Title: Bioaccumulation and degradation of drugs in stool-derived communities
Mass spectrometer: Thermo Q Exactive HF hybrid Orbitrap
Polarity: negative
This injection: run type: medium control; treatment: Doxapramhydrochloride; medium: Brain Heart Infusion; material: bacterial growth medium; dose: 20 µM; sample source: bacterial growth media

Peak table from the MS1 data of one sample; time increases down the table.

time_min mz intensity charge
0.90 275.104 1.2e6 -
0.90 309.109 1.1e6 1
0.90 286.141 9.2e5 1
0.90 482.263 8.9e5 -
0.90 219.077 7.2e5 -
0.90 263.104 5.9e5 -
0.90 60.279 5.6e5 -
0.90 60.280 5.5e5 -
0.90 242.117 4.1e5 -
0.90 204.087 2.9e5 -
0.90 169.098 2.9e5 -
0.90 248.077 2.6e5 -
0.90 517.231 2.5e5 -
0.90 386.157 2.3e5 -
0.90 506.233 2.0e5 -
0.90 261.107 1.9e5 -
0.90 477.246 1.8e5 -
0.90 213.124 1.8e5 -
0.90 306.110 1.7e5 -
0.91 186.040 8.5e5 -
0.91 386.114 4.2e5 -
0.91 80.964 3.6e5 -
0.91 140.035 3.6e5 -
0.91 171.946 3.5e5 -
0.91 319.113 1.5e5 -
0.91 391.184 1.4e5 -
0.91 128.959 1.3e5 -
0.91 331.115 1.5e6 1
0.91 202.072 6.9e5 -
0.91 197.129 5.4e5 -
0.91 181.098 2.9e5 -
0.91 537.166 1.9e5 -
0.91 181.017 1.6e5 -
0.91 219.008 1.4e5 -
0.92 505.230 9.0e5 -
0.92 362.136 5.1e5 -
0.92 385.071 4.8e5 -
0.92 159.029 4.6e5 -
0.92 271.096 4.6e5 -
0.92 229.952 2.7e5 -
0.92 161.026 2.6e5 -
0.92 122.975 2.4e5 -
0.92 340.188 2.2e5 -
0.92 238.049 1.8e5 -
0.92 264.037 1.8e5 -
0.92 141.018 1.6e5 -
0.92 242.175 1.6e5 -
0.92 596.331 1.5e5 -
0.92 170.082 1.5e5 -
0.93 61.987 1.2e6 -
0.93 181.050 1.0e6 -
0.93 190.076 6.7e5 -
0.93 245.984 5.5e5 -
0.93 316.152 4.6e5 -
0.93 114.024 3.8e5 -
0.93 278.981 3.2e5 -
0.93 172.007 2.1e5 -
0.93 223.109 1.7e5 -
0.93 165.019 1.4e5 -
0.93 198.077 1.4e6 -
0.93 330.167 1.3e6 1
0.93 173.045 1.1e6 -
0.93 201.038 1.1e6 -
0.93 353.135 1.0e6 1
0.93 179.056 1.0e6 -
0.93 172.061 9.7e5 -
0.93 160.061 6.9e5 -
0.93 156.030 5.8e5 -
0.93 135.026 5.5e5 -
0.93 245.085 5.2e5 -
0.93 244.968 4.6e5 -
0.93 80.964 4.5e5 -
0.93 323.007 4.1e5 -
0.93 247.100 3.8e5 -
0.93 128.071 3.8e5 -
0.93 415.220 3.6e5 -
0.93 241.011 3.5e5 -
0.93 182.118 3.3e5 -
0.93 198.023 3.3e5 -
0.93 350.136 3.1e5 -
0.93 144.959 3.0e5 -
0.93 226.995 2.6e5 -
0.93 138.019 2.6e5 -
0.93 305.023 2.5e5 -
0.93 337.029 2.3e5 -
0.93 483.264 2.1e5 -
0.93 241.973 1.8e5 -
0.94 186.045 1.2e6 -
0.94 316.121 1.1e6 -
0.94 84.950 9.4e5 -
0.94 87.008 9.2e5 -
0.94 232.975 9.0e5 -
0.94 281.099 8.5e5 -
0.94 158.045 8.5e5 -
0.94 366.177 7.3e5 -
0.94 332.097 7.3e5 -
0.94 308.136 6.2e5 -
0.94 363.141 4.9e5 -
0.94 71.013 4.6e5 -
0.94 99.925 4.3e5 -
0.94 302.065 3.4e5 -
0.94 146.082 3.3e5 -
0.94 408.169 3.1e5 -
0.94 226.109 2.7e5 -
0.94 299.079 2.2e5 -
0.94 318.137 2.1e5 -
0.94 257.006 1.8e5 -
0.95 254.080 8.9e5 -
0.95 144.991 7.2e5 -
0.95 88.788 7.0e5 -
0.95 89.260 7.0e5 -
0.95 460.231 6.9e5 -
0.95 157.011 4.3e5 -
0.95 79.956 3.9e5 -
0.95 256.077 3.3e5 -
0.95 138.987 2.0e5 -
0.95 290.034 7.8e5 -
0.95 263.125 6.9e5 -
0.95 229.033 6.4e5 -
0.95 258.008 2.8e5 -
0.95 149.070 2.7e5 -
0.96 260.971 1.1e6 -
0.96 358.113 5.4e5 -
0.96 147.034 4.7e5 -
0.97 472.230 5.8e5 -
0.97 265.093 4.3e5 -
0.97 260.023 3.7e5 -
0.97 315.125 3.2e5 -
0.97 92.995 3.0e5 -
0.97 392.204 1.0e6 -
0.97 235.046 6.8e5 -
0.97 112.963 3.4e5 -
0.97 99.026 3.3e5 -
0.98 152.986 3.5e5 -
0.98 233.155 3.4e5 -
0.98 276.055 2.9e5 -
0.99 216.944 1.4e6 -
0.99 74.032 8.5e5 -
0.99 220.065 6.9e5 -
0.99 236.089 3.9e5 -
0.99 223.020 3.7e5 -
0.99 313.102 3.4e5 -
0.99 191.014 2.6e5 -
0.99 98.024 9.1e5 -
0.99 257.947 6.0e5 -
0.99 446.214 3.7e5 -
0.99 259.001 3.6e5 -
0.99 209.004 3.4e5 -
0.99 232.029 3.3e5 -
0.99 350.139 2.7e5 -
1.00 354.204 1.3e6 -
1.00 116.664 1.2e6 -
1.00 409.246 1.1e6 1
1.00 231.012 7.1e5 -
1.00 347.194 5.7e5 -
1.00 176.997 4.8e5 -
1.00 206.915 3.5e5 -
1.00 100.003 2.6e5 -
1.00 345.039 2.5e5 -
1.01 341.088 4.5e5 -
1.01 502.288 3.9e5 -
1.01 135.026 3.7e5 -
1.01 269.034 2.5e5 -
1.01 177.042 2.2e5 -
1.02 271.963 4.3e5 -
1.02 273.002 3.9e5 -
1.02 345.094 3.7e5 -
1.02 179.997 2.5e5 -
1.02 130.992 2.2e5 -
1.02 390.180 3.6e5 -
1.02 226.995 2.8e5 -
1.02 114.055 2.5e5 -
1.02 263.125 2.4e5 -
1.03 305.023 2.1e5 -
1.04 165.022 6.3e5 -
1.04 227.067 4.8e5 -
1.04 161.081 1.6e5 -
1.04 209.069 3.9e5 -
1.04 263.044 3.4e5 -
1.04 118.046 2.8e5 -
1.04 113.008 2.5e5 -
1.04 285.000 1.3e5 -
1.05 152.035 5.6e5 -
1.05 397.034 3.6e5 -
1.05 433.176 2.7e5 -
1.05 117.055 2.5e5 -
1.05 114.019 2.1e5 -
1.05 137.035 2.0e5 -
1.05 182.118 2.0e5 -
1.05 131.071 1.7e5 -
1.05 108.045 1.6e5 -
1.05 191.056 1.4e5 -
1.06 226.072 1.4e6 1
1.06 399.189 9.4e5 -
1.06 128.931 7.1e5 -
1.06 215.103 7.0e5 -
1.06 501.200 4.6e5 -
1.06 112.963 2.5e5 -
1.06 233.066 1.7e5 -
1.06 271.021 1.5e5 -
